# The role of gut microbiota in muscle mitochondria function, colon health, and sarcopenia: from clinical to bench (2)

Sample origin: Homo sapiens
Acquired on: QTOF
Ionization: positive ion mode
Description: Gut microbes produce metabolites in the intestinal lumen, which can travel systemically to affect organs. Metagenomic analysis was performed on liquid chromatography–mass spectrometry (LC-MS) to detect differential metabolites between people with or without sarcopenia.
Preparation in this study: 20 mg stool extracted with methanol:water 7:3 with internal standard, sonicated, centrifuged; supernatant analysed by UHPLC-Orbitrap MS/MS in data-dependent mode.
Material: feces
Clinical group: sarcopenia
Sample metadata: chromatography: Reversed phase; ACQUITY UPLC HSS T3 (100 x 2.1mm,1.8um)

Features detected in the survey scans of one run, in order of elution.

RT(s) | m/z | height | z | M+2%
312 | 81.070 | 6.3e2 | - | -
312 | 345.096 | 5.6e2 | - | -
312 | 242.175 | 4.4e2 | - | -
312 | 85.065 | 3.8e2 | - | -
312 | 253.179 | 3.0e2 | - | -
312 | 235.131 | 7.8e2 | - | -
312 | 100.076 | 3.5e2 | - | -
312 | 102.969 | 3.0e2 | - | -
313 | 267.157 | 7.2e2 | - | -
313 | 750.378 | 7.1e2 | - | -
313 | 211.169 | 5.5e2 | - | -
313 | 333.181 | 5.4e2 | - | -
313 | 240.988 | 3.0e2 | - | -
313 | 269.136 | 3.2e2 | - | -
314 | 480.295 | 5.1e2 | - | -
314 | 93.070 | 2.4e2 | - | -
315 | 261.107 | 6.4e2 | - | -
315 | 95.086 | 5.5e2 | - | -
316 | 251.163 | 6.9e2 | - | -
316 | 281.174 | 6.4e2 | - | -
316 | 212.165 | 5.4e2 | - | -
316 | 309.167 | 4.0e2 | - | -
316 | 291.157 | 3.0e2 | - | -
316 | 405.118 | 8.6e2 | - | -
316 | 329.102 | 4.3e2 | - | -
316 | 223.133 | 2.9e2 | - | -
317 | 297.168 | 3.3e2 | - | -
317 | 259.940 | 3.2e2 | - | -
317 | 307.153 | 2.8e2 | - | -
317 | 207.138 | 2.9e2 | - | -
317 | 199.133 | 2.8e2 | - | -
318 | 291.122 | 1.3e3 | - | -
318 | 219.065 | 7.4e2 | - | -
318 | 222.147 | 5.8e2 | - | -
318 | 331.115 | 5.6e2 | - | -
319 | 249.042 | 3.8e2 | - | -
319 | 377.280 | 3.6e2 | - | -
319 | 363.179 | 3.3e2 | - | -
319 | 200.165 | 1.1e3 | - | -
319 | 95.049 | 3.4e2 | - | -
320 | 183.139 | 3.5e2 | - | -
320 | 529.889 | 3.2e2 | - | -
320 | 357.178 | 5.3e2 | - | -
320 | 315.133 | 3.5e2 | - | -
321 | 189.022 | 9.0e2 | - | -
321 | 271.025 | 8.2e2 | - | -
321 | 347.011 | 5.8e2 | - | -
321 | 569.308 | 5.7e2 | - | -
322 | 503.260 | 1.1e3 | - | -
322 | 498.305 | 6.0e2 | - | -
322 | 463.268 | 3.3e2 | - | -
322 | 571.323 | 7.4e2 | - | -
323 | 545.311 | 6.2e2 | - | -
323 | 269.174 | 2.8e2 | - | -
324 | 467.299 | 7.2e2 | - | -
324 | 288.121 | 4.0e2 | - | -
324 | 216.196 | 9.5e2 | - | -
324 | 367.209 | 6.0e2 | - | -
324 | 266.139 | 5.5e2 | - | -
325 | 267.196 | 8.7e2 | - | -
325 | 240.987 | 3.1e2 | - | -
325 | 175.028 | 2.8e2 | - | -
326 | 130.159 | 5.4e2 | - | -
327 | 100.076 | 3.2e2 | - | -
327 | 321.168 | 4.6e2 | - | -
328 | 279.193 | 1.1e3 | - | -
328 | 221.190 | 4.8e2 | - | -
328 | 363.179 | 3.0e2 | - | -
328 | 381.186 | 2.8e2 | - | -
329 | 383.203 | 4.1e2 | - | -
329 | 356.290 | 8.6e2 | - | -
329 | 378.272 | 4.3e2 | - | -
330 | 579.351 | 5.6e2 | - | -
330 | 80.948 | 3.4e2 | - | -
330 | 102.969 | 3.0e2 | - | -
330 | 307.189 | 9.4e2 | - | -
330 | 309.167 | 4.1e2 | - | -
330 | 197.152 | 2.5e2 | - | -
331 | 375.107 | 6.6e2 | - | -
331 | 127.075 | 4.1e2 | - | -
331 | 291.157 | 2.9e2 | - | -
332 | 293.137 | 3.9e2 | - | -
332 | 297.168 | 3.6e2 | - | -
332 | 259.939 | 2.7e2 | - | -
333 | 395.290 | 6.0e2 | - | -
333 | 337.162 | 3.1e2 | - | -
333 | 159.992 | 3.0e2 | - | -
334 | 475.232 | 3.6e2 | - | -
334 | 247.168 | 3.0e2 | - | -
335 | 211.133 | 6.5e2 | - | -
335 | 251.125 | 5.8e2 | - | -
335 | 298.141 | 8.3e2 | - | -
335 | 315.264 | 7.9e2 | - | -
335 | 300.157 | 6.0e2 | - | -
335 | 379.295 | 5.3e2 | - | -
335 | 475.266 | 4.9e2 | - | -
335 | 80.948 | 2.9e2 | - | -
336 | 241.105 | 5.5e2 | - | -
336 | 337.242 | 2.8e2 | - | -
336 | 435.274 | 3.3e2 | - | -
337 | 279.157 | 7.6e2 | - | -
337 | 239.164 | 6.9e2 | - | -
338 | 291.157 | 2.4e2 | - | -
338 | 130.024 | 1.0e3 | - | -
338 | 111.000 | 1.0e3 | - | -
338 | 363.155 | 5.1e2 | - | -
339 | 251.014 | 6.8e2 | - | -
339 | 427.266 | 5.3e2 | - | -
339 | 93.057 | 4.5e2 | - | -
339 | 473.216 | 3.3e2 | - | -
339 | 112.997 | 3.0e2 | - | -
339 | 369.224 | 6.6e2 | - | -
339 | 253.011 | 4.3e2 | - | -
339 | 205.143 | 2.9e2 | - | -
340 | 99.044 | 3.0e2 | - | -
341 | 193.122 | 2.9e2 | - | -
341 | 261.101 | 3.6e2 | - | -
341 | 207.159 | 3.5e2 | - | -
342 | 395.146 | 4.0e2 | - | -
343 | 249.146 | 7.5e2 | - | -
343 | 295.188 | 4.2e2 | - | -
344 | 205.106 | 7.3e2 | - | -
344 | 383.327 | 6.4e2 | - | -
344 | 130.065 | 4.1e2 | - | -
345 | 220.094 | 7.3e2 | - | -
345 | 335.159 | 4.4e2 | - | -
346 | 247.169 | 3.6e2 | - | -
346 | 253.180 | 3.2e2 | - | -
346 | 209.154 | 9.1e2 | - | -
346 | 339.178 | 3.6e2 | - | -
346 | 297.167 | 3.1e2 | - | -
347 | 365.193 | 7.3e2 | - | -
347 | 361.285 | 4.6e2 | - | -
348 | 227.164 | 9.4e2 | - | -
349 | 295.020 | 5.9e2 | - | -
349 | 100.077 | 2.9e2 | - | -
350 | 153.127 | 5.0e2 | - | -
350 | 363.156 | 3.5e2 | - | -
350 | 414.164 | 3.2e2 | - | -
350 | 382.154 | 4.1e2 | - | -
350 | 113.060 | 2.4e2 | - | -
351 | 207.138 | 3.8e2 | - | -
352 | 459.237 | 1.1e3 | - | -
352 | 300.217 | 5.4e2 | - | -
352 | 187.064 | 3.0e2 | - | -
352 | 336.236 | 2.9e2 | - | -
352 | 225.185 | 4.9e2 | - | -
352 | 378.248 | 4.4e2 | - | -
352 | 207.158 | 3.7e2 | - | -
352 | 261.101 | 2.8e2 | - | -
353 | 353.230 | 1.0e3 | - | -
353 | 593.331 | 4.0e2 | - | -
353 | 311.222 | 3.2e2 | - | -
353 | 95.049 | 3.0e2 | - | -
353 | 265.179 | 1.2e3 | - | -
353 | 348.274 | 4.9e2 | - | -
353 | 82.998 | 3.0e2 | - | -
355 | 318.227 | 7.2e2 | - | -
356 | 240.987 | 4.4e2 | - | -
356 | 99.980 | 3.3e2 | - | -
357 | 295.151 | 3.3e2 | - | -
357 | 363.178 | 2.6e2 | - | -
357 | 259.145 | 6.3e2 | - | -
357 | 360.237 | 5.9e2 | - | -
357 | 247.169 | 4.3e2 | - | -
358 | 293.172 | 4.4e2 | - | -
358 | 338.967 | 7.6e2 | - | -
358 | 213.148 | 5.8e2 | - | -
359 | 305.172 | 9.7e2 | - | -
360 | 331.165 | 6.8e2 | - | -
360 | 325.199 | 6.5e2 | - | -
360 | 423.169 | 3.5e2 | - | -
360 | 261.101 | 3.0e2 | - | -
360 | 283.190 | 6.2e2 | - | -
361 | 309.167 | 3.3e2 | - | -
361 | 214.180 | 6.0e2 | - | -
361 | 253.180 | 4.7e2 | - | -
361 | 273.123 | 4.1e2 | - | -
362 | 236.162 | 3.4e2 | - | -
362 | 397.228 | 1.2e3 | 1 | -
363 | 275.175 | 6.8e2 | - | -
364 | 339.177 | 2.3e2 | - | -
364 | 157.974 | 2.4e2 | - | -
365 | 349.198 | 7.0e2 | - | -
365 | 381.310 | 5.8e2 | - | -
365 | 341.193 | 4.2e2 | - | -
366 | 187.064 | 2.9e2 | - | -
366 | 82.998 | 3.4e2 | - | -
367 | 342.227 | 3.9e2 | - | -
367 | 265.140 | 2.9e2 | - | -
368 | 311.221 | 4.1e2 | - | -
369 | 261.101 | 3.1e2 | - | -
369 | 331.166 | 3.1e2 | - | -
370 | 300.159 | 5.9e2 | - | -
370 | 298.144 | 5.0e2 | - | -
371 | 333.203 | 6.1e2 | - | -
371 | 394.343 | 5.1e2 | - | -
373 | 385.113 | 5.6e2 | - | -
373 | 306.085 | 4.7e2 | - | -
373 | 145.123 | 6.7e2 | - | -
